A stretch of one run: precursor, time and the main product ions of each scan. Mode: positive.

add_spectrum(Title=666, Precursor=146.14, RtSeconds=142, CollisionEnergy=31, mz=[85.13, 86.12, 99.13, 100.13, 101.07, 101.98, 103.13, 117.10, 118.06, 127.05, 128.09, 129.05, 146.11], intensity=[99, 14, 16, 6, 2, 1, 5, 1, 3, 100, 18, 5, 3])

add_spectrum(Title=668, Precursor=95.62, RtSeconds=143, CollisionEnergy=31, mz=[63.15, 67.20, 68.33, 79.99, 81.06], intensity=[6, 100, 20, 5, 14])

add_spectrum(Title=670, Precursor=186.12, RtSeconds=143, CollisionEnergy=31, mz=[110.11, 111.17, 119.98, 123.12, 125.12, 126.10, 138.16, 139.12, 140.26, 141.15, 143.13, 149.09, 150.21, 151.13, 153.00, 154.07, 157.08, 158.18, 167.12, 168.23, 169.04, 170.07], intensity=[54, 5, 4, 21, 6, 7, 5, 15, 11, 6, 6, 6, 4, 16, 6, 6, 20, 9, 88, 43, 100, 22])

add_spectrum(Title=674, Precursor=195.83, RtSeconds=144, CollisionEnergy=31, mz=[70.15, 89.08, 133.18, 137.15, 149.16, 150.27, 151.07, 152.16, 153.10, 154.14, 163.88, 167.14, 168.11, 177.07, 178.04, 179.17, 181.89], intensity=[2, 2, 2, 3, 1, 1, 5, 1, 2, 5, 100, 2, 2, 6, 7, 2, 1])

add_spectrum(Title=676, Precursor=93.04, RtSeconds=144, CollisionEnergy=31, mz=[57.10, 75.10, 77.05, 93.13], intensity=[8, 100, 6, 3])

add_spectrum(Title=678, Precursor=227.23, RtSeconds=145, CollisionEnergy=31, mz=[100.21, 114.17, 117.15, 209.18, 210.24], intensity=[6, 1, 2, 100, 4])

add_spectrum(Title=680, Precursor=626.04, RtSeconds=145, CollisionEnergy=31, mz=[248.13, 249.18, 267.21, 284.21, 306.14, 325.25, 363.24, 364.12, 462.17, 463.26, 480.27, 481.28, 521.26, 542.04, 557.35, 575.27, 576.29, 577.42, 603.50, 604.52, 617.12, 618.35], intensity=[2, 4, 4, 2, 7, 4, 8, 2, 2, 2, 65, 14, 2, 6, 3, 100, 26, 3, 2, 2, 26, 2])

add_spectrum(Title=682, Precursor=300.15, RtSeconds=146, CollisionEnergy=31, mz=[283.14], intensity=[100])

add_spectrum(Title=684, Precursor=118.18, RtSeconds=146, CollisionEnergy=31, mz=[72.09, 100.11], intensity=[100, 2])

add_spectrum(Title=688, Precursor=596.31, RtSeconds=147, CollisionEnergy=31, mz=[395.06, 403.90, 443.51, 452.38, 453.31, 460.60, 487.78, 488.50, 492.99, 494.05, 501.79, 502.43, 503.38, 525.75, 526.36, 526.98, 528.04, 542.32, 574.24, 575.37, 583.18, 583.92], intensity=[3, 6, 3, 16, 3, 100, 31, 20, 12, 2, 60, 29, 2, 14, 8, 3, 2, 3, 2, 2, 4, 2])

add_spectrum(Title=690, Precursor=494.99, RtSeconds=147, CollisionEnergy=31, mz=[152.14, 169.17, 170.17, 176.05, 187.15, 188.12, 215.00, 216.06, 223.18, 224.19, 259.17, 272.03, 359.21, 423.27, 456.41, 466.39, 476.05, 477.16, 481.89, 483.03, 484.52, 485.83], intensity=[10, 3, 3, 3, 100, 9, 90, 8, 65, 6, 3, 3, 3, 4, 7, 6, 4, 9, 5, 14, 4, 3])

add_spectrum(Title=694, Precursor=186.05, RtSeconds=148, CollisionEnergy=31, mz=[85.12, 110.07, 111.18, 123.24, 125.14, 126.06, 138.09, 139.10, 140.17, 141.08, 143.10, 149.11, 150.37, 151.11, 153.04, 154.08, 157.14, 158.10, 167.07, 168.22, 169.05, 169.99], intensity=[5, 61, 6, 15, 8, 11, 5, 20, 10, 4, 7, 11, 5, 7, 7, 4, 24, 5, 100, 45, 57, 19])

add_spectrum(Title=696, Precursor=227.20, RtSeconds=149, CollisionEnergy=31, mz=[100.14, 117.18, 209.16, 210.27], intensity=[6, 2, 100, 3])

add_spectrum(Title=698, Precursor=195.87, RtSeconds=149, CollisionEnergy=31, mz=[70.17, 89.17, 133.01, 137.10, 150.24, 151.07, 152.19, 153.13, 154.14, 163.99, 167.17, 168.11, 169.20, 177.07, 178.06, 179.13, 181.81], intensity=[2, 2, 3, 2, 1, 3, 1, 1, 4, 100, 2, 2, 2, 7, 8, 2, 2])

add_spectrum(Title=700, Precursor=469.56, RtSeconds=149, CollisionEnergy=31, mz=[161.20, 189.12, 286.12, 304.19, 317.34, 344.65, 393.55, 398.44, 400.91, 402.48, 407.25, 408.91, 416.41, 428.27, 435.96, 442.86, 443.84, 446.27, 448.88, 451.48, 452.43, 457.55], intensity=[4, 9, 3, 2, 3, 3, 2, 2, 3, 8, 3, 2, 4, 2, 2, 5, 2, 7, 100, 4, 2, 34])

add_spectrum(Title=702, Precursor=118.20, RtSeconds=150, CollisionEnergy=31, mz=[72.12, 100.05], intensity=[100, 2])

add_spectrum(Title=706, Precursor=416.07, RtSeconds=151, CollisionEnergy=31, mz=[340.14, 343.13, 353.10, 398.98], intensity=[2, 4, 1, 100])

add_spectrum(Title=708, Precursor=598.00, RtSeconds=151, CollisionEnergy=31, mz=[223.09, 224.17, 340.90, 384.40, 504.13, 532.62, 534.32, 539.52, 540.19, 541.49, 542.60, 546.21, 550.82, 556.82, 562.99, 564.87, 565.54, 568.65, 570.94, 571.98, 585.97, 586.83], intensity=[100, 8, 49, 23, 6, 16, 7, 10, 12, 8, 6, 12, 5, 9, 7, 37, 13, 5, 75, 5, 11, 7])

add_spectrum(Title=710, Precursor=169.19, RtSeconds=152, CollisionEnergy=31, mz=[150.30, 151.10, 152.10], intensity=[12, 100, 7])

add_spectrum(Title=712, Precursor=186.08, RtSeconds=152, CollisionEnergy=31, mz=[110.09, 111.16, 138.96, 156.84, 167.08, 168.09], intensity=[100, 7, 1, 3, 29, 3])

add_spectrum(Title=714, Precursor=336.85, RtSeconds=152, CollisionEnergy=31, mz=[187.07, 273.21, 278.15, 279.21, 290.22, 291.23, 292.22, 293.18, 295.27, 302.02, 304.39, 305.27, 306.11, 306.97, 308.03, 309.16, 310.09, 318.20, 319.22, 320.25, 328.44, 337.14], intensity=[18, 16, 14, 14, 17, 53, 31, 13, 100, 15, 28, 16, 13, 17, 36, 91, 53, 35, 66, 34, 27, 32])

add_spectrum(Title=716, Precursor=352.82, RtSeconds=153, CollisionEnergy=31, mz=[122.13, 123.08, 162.15, 202.10, 203.99, 212.06, 213.98, 215.09, 216.05, 217.11, 233.35, 259.04, 282.24, 292.95, 294.16, 306.22, 308.21, 309.09, 311.15, 333.11, 334.35, 335.28], intensity=[30, 45, 18, 61, 23, 17, 100, 40, 91, 18, 23, 21, 24, 18, 37, 18, 28, 17, 61, 25, 52, 63])

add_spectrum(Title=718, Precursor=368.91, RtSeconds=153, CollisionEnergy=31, mz=[110.19, 184.02, 185.15, 271.22, 278.96, 281.12, 295.03, 297.19, 309.18, 324.27, 325.16, 326.19, 327.41, 338.12, 339.21, 340.62, 341.31, 350.20, 351.02, 352.07, 361.21, 369.01], intensity=[5, 5, 100, 2, 3, 2, 4, 6, 3, 12, 3, 5, 3, 10, 8, 10, 15, 5, 4, 3, 3, 3])

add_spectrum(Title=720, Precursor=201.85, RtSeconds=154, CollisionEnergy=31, mz=[102.25, 110.28, 111.16, 127.23, 129.11, 141.38, 142.13, 143.22, 145.24, 153.28, 155.02, 156.10, 157.04, 158.24, 159.11, 160.19, 169.08, 172.95, 174.24, 183.13, 184.08, 185.07], intensity=[4, 4, 12, 4, 19, 7, 16, 13, 4, 4, 13, 18, 10, 6, 100, 14, 8, 6, 6, 38, 52, 34])

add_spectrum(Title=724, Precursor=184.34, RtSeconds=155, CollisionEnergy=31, mz=[109.15, 110.09, 139.08, 156.95, 166.07, 167.16], intensity=[7, 100, 1, 2, 2, 33])

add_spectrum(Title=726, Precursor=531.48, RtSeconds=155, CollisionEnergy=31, mz=[156.16, 350.32, 377.13, 430.43, 445.81, 449.24, 462.32, 471.34, 479.84, 480.62, 482.44, 485.77, 488.66, 490.17, 491.18, 504.94, 507.00, 508.21, 510.36, 513.56, 516.07, 519.58], intensity=[2, 1, 3, 7, 4, 2, 2, 2, 8, 1, 1, 3, 5, 7, 2, 2, 1, 4, 2, 1, 1, 100])

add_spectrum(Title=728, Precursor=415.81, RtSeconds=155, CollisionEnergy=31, mz=[225.03, 250.07, 265.12, 338.66, 339.53, 340.28, 342.33, 343.22, 355.23, 356.02, 357.10, 371.40, 372.38, 381.19, 384.14, 387.05, 396.07, 397.03, 398.15, 399.10, 400.05, 405.77], intensity=[8, 6, 8, 6, 8, 10, 7, 5, 8, 35, 32, 13, 5, 5, 7, 9, 9, 29, 100, 70, 5, 5])

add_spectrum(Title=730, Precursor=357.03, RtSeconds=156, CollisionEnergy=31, mz=[340.12], intensity=[100])

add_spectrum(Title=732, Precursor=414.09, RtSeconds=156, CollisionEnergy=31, mz=[156.22, 249.20, 288.22, 326.69, 328.12, 337.28, 338.12, 339.95, 341.12, 342.32, 355.09, 367.20, 368.22, 369.19, 370.35, 371.25, 384.64, 395.45, 396.06, 397.10, 399.27, 404.91], intensity=[6, 8, 4, 8, 10, 7, 6, 9, 7, 4, 100, 14, 4, 13, 5, 6, 3, 6, 19, 25, 3, 3])

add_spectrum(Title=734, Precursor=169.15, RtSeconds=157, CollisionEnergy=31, mz=[141.22, 150.19, 151.15, 152.19], intensity=[2, 22, 100, 1])

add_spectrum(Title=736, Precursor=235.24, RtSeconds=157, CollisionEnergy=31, mz=[86.13, 87.19], intensity=[100, 4])

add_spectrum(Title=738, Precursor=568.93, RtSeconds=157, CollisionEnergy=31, mz=[176.24, 223.16, 224.13, 369.31, 405.19, 434.47, 447.26, 448.35, 455.34, 459.98, 510.89, 511.94, 513.99, 516.68, 517.34, 535.91, 536.78, 546.25, 548.21, 551.56, 557.05, 558.79], intensity=[2, 100, 13, 2, 2, 2, 7, 2, 3, 4, 17, 9, 5, 12, 5, 12, 2, 6, 2, 1, 19, 4])

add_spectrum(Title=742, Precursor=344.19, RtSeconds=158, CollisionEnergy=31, mz=[327.16], intensity=[100])

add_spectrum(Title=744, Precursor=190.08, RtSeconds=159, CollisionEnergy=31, mz=[144.05, 145.18, 162.12, 172.00, 173.10, 190.04], intensity=[8, 2, 2, 100, 9, 23])

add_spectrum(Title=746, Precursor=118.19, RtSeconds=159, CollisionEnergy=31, mz=[72.15, 100.07], intensity=[100, 1])

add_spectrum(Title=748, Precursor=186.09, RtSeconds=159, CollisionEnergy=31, mz=[110.06, 111.09, 120.15, 123.16, 125.17, 126.10, 138.07, 139.11, 140.13, 141.13, 143.04, 149.17, 150.11, 151.14, 153.13, 153.99, 157.10, 158.11, 167.06, 168.08, 169.00, 170.00], intensity=[100, 9, 2, 10, 3, 6, 2, 11, 8, 2, 4, 5, 1, 6, 4, 4, 13, 4, 65, 22, 40, 17])

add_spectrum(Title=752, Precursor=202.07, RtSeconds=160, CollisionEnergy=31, mz=[154.09, 155.10, 156.06, 157.05, 183.99, 184.98], intensity=[4, 26, 100, 3, 3, 9])

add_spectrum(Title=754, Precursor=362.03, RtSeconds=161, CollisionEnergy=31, mz=[344.14], intensity=[100])

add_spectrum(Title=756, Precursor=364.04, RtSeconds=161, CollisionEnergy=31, mz=[345.17, 346.11], intensity=[49, 100])

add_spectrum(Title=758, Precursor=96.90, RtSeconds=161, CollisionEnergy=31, mz=[69.23, 79.01], intensity=[100, 42])

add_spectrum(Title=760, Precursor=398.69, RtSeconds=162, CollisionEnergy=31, mz=[153.13, 200.12, 243.99, 246.02, 264.14, 289.87, 307.40, 308.10, 324.26, 340.36, 341.33, 351.55, 352.30, 353.21, 354.22, 366.39, 369.26, 372.23, 379.44, 380.14, 381.09, 382.18], intensity=[17, 25, 20, 36, 15, 20, 32, 31, 18, 14, 26, 18, 66, 17, 100, 24, 18, 15, 16, 61, 37, 19])

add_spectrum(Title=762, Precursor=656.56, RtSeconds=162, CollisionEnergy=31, mz=[245.11, 319.32, 416.08, 518.24, 528.06, 545.19, 546.14, 563.11, 569.40, 591.02, 595.48, 619.02, 623.32, 624.29, 630.16, 636.63, 638.95, 643.09, 644.38, 645.03, 647.51, 648.23], intensity=[6, 3, 4, 3, 5, 3, 5, 7, 6, 10, 37, 3, 14, 3, 5, 10, 8, 14, 64, 100, 13, 3])

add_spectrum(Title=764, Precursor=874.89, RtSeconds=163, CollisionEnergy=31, mz=[551.55, 663.91, 664.66, 673.30, 681.62, 691.17, 720.61, 788.70, 789.60, 793.38, 817.00, 817.67, 823.22, 826.01, 828.99, 830.51, 836.39, 853.20, 856.83, 857.74, 862.89, 863.58], intensity=[8, 27, 13, 10, 8, 16, 15, 8, 10, 39, 8, 13, 100, 11, 10, 32, 48, 28, 9, 12, 44, 20])

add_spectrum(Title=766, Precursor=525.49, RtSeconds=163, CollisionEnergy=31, mz=[156.14, 181.18, 217.11, 245.03, 319.24, 323.23, 340.92, 359.26, 416.24, 427.19, 475.07, 476.43, 483.83, 484.64, 499.06, 500.28, 501.32, 506.30, 511.47, 512.62, 514.78, 515.70], intensity=[4, 4, 16, 27, 5, 3, 3, 3, 7, 9, 4, 10, 100, 10, 7, 5, 3, 3, 90, 4, 39, 26])

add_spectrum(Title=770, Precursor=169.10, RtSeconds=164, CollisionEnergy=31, mz=[123.27, 137.01, 141.20, 150.17, 151.12, 152.11], intensity=[2, 1, 3, 37, 100, 20])

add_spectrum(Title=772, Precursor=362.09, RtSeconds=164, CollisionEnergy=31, mz=[212.11, 344.12], intensity=[2, 100])

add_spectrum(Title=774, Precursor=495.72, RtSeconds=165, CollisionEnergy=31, mz=[156.19, 165.16, 242.11, 259.07, 260.15, 276.08, 277.15, 304.97, 384.40, 426.78, 444.46, 449.27, 450.39, 451.25, 457.61, 461.32, 477.62, 482.35, 483.15, 484.18, 486.77, 487.48], intensity=[4, 19, 8, 40, 5, 100, 15, 4, 3, 4, 4, 7, 4, 3, 4, 3, 4, 7, 3, 3, 46, 6])

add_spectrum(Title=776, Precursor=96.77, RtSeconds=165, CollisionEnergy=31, mz=[55.19, 67.15, 69.08, 79.16], intensity=[37, 7, 77, 100])

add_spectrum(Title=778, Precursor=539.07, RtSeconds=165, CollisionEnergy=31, mz=[377.20], intensity=[100])

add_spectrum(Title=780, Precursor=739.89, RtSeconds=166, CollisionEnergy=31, mz=[235.17, 263.16, 449.13, 569.23, 578.21, 644.39, 645.02, 664.15, 665.04, 669.83, 670.51, 674.32, 675.44, 681.66, 687.43, 690.84, 692.23, 698.99, 720.29, 724.70, 726.65, 728.34], intensity=[20, 26, 7, 6, 10, 33, 76, 16, 10, 29, 9, 100, 6, 52, 25, 6, 9, 9, 8, 8, 13, 7])

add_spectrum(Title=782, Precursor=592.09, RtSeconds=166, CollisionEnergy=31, mz=[235.21, 236.22, 263.10, 426.02, 426.92, 429.44, 434.83, 448.45, 449.23, 472.06, 483.83, 484.66, 504.05, 511.52, 512.84, 515.91, 529.68, 539.66, 543.90, 566.70, 569.24, 578.38], intensity=[24, 5, 23, 12, 6, 5, 11, 10, 12, 5, 100, 8, 8, 22, 14, 5, 5, 9, 5, 10, 10, 8])

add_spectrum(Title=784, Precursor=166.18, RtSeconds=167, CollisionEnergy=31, mz=[105.15, 119.20, 120.12, 121.06, 122.31, 123.18, 124.17, 131.17, 132.01, 132.98, 134.02, 134.99, 136.08, 137.08, 138.11, 139.17, 147.20, 148.96], intensity=[1, 3, 43, 3, 1, 7, 2, 1, 1, 4, 6, 6, 3, 4, 33, 4, 5, 100])

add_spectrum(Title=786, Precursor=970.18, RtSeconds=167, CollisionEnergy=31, mz=[893.60, 896.75, 916.79, 919.53, 920.84, 923.91, 925.95, 926.72, 929.43, 930.13, 936.64, 937.43, 940.03, 940.94, 943.83, 944.82, 947.55, 954.61, 955.85, 957.53, 958.26, 959.26], intensity=[13, 19, 24, 14, 19, 16, 40, 23, 39, 57, 13, 13, 50, 27, 100, 37, 31, 16, 20, 28, 18, 35])

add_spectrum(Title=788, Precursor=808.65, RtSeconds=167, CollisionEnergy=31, mz=[630.57, 676.92, 764.59, 772.21, 775.23, 776.50, 778.01, 779.21, 780.78, 782.03, 783.54, 784.33, 786.11, 786.99, 789.49, 791.22, 792.48, 793.64, 794.49, 795.32, 796.98, 798.25], intensity=[9, 10, 9, 12, 26, 19, 14, 14, 15, 14, 34, 26, 10, 100, 30, 9, 12, 9, 15, 25, 21, 14])

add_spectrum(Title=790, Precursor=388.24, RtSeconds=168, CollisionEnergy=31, mz=[371.17], intensity=[100])

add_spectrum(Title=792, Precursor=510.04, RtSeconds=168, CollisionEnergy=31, mz=[177.07, 178.21, 205.08, 206.08, 225.35, 274.94, 333.06, 334.21, 350.23, 449.29, 450.36, 454.44, 455.52, 456.88, 458.78, 491.23, 493.39, 495.55, 496.57, 498.02, 500.31, 501.11], intensity=[24, 3, 35, 4, 2, 1, 16, 4, 3, 9, 3, 100, 4, 2, 96, 1, 4, 3, 5, 2, 1, 8])

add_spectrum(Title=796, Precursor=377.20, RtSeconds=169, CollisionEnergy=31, mz=[243.13, 244.12, 359.18, 360.25], intensity=[100, 12, 14, 3])

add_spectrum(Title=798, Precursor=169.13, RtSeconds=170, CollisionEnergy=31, mz=[123.14, 141.23, 150.14, 151.13, 152.19], intensity=[1, 2, 47, 100, 2])

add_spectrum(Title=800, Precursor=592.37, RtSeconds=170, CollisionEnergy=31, mz=[217.15, 245.06, 416.09, 483.86, 524.93, 527.05, 528.19, 531.40, 535.25, 536.34, 545.29, 546.28, 553.20, 554.11, 559.30, 562.68, 563.34, 564.24, 565.92, 576.98, 579.21, 583.48], intensity=[8, 15, 7, 7, 3, 6, 4, 21, 3, 3, 4, 5, 7, 4, 100, 3, 8, 3, 3, 3, 39, 32])

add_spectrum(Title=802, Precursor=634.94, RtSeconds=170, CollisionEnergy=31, mz=[476.10, 483.95, 529.09, 547.30, 553.28, 559.36, 569.11, 570.18, 571.00, 588.00, 592.25, 595.35, 596.30, 601.93, 602.90, 605.43, 610.21, 618.83, 621.78, 623.52, 624.72, 625.96], intensity=[12, 49, 9, 14, 9, 100, 21, 11, 10, 22, 37, 10, 74, 23, 9, 9, 20, 13, 13, 17, 12, 16])

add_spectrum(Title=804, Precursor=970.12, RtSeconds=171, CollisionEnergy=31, mz=[893.60, 897.09, 903.10, 916.66, 917.64, 921.31, 922.55, 926.04, 927.01, 929.43, 930.07, 936.81, 938.92, 939.75, 940.47, 943.78, 944.66, 947.29, 954.21, 956.33, 957.60, 959.43], intensity=[14, 20, 14, 14, 14, 14, 22, 40, 16, 42, 29, 18, 11, 13, 55, 100, 33, 25, 29, 15, 43, 32])

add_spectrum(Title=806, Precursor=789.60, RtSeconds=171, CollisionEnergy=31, mz=[416.17, 527.25, 528.28, 536.16, 546.15, 563.20, 673.27, 674.26, 691.32, 702.35, 708.01, 708.87, 725.29, 739.05, 743.68, 744.56, 745.36, 751.22, 760.85, 771.51, 777.66, 778.63], intensity=[10, 10, 12, 16, 15, 18, 19, 25, 21, 29, 52, 14, 20, 12, 30, 12, 34, 18, 12, 17, 100, 18])

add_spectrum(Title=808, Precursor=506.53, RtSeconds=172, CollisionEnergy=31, mz=[177.13, 178.19, 205.02, 206.12, 333.03, 334.24, 350.22, 448.66, 449.43, 451.01, 455.27, 456.10, 457.13, 460.16, 463.11, 488.21, 489.17, 492.02, 493.14, 495.17, 497.56, 498.51], intensity=[29, 4, 28, 2, 16, 3, 2, 1, 5, 97, 100, 7, 2, 2, 3, 9, 3, 2, 4, 13, 11, 2])

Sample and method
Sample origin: Rattus norvegicus
Acquired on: Thermo Q Exactive Orbitrap
Method: positive mode, reversed phase C18-PFP
Material: brain tissue
Sample: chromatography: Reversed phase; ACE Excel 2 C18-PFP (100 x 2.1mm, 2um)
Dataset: Cocaine administration and withdrawal
Repository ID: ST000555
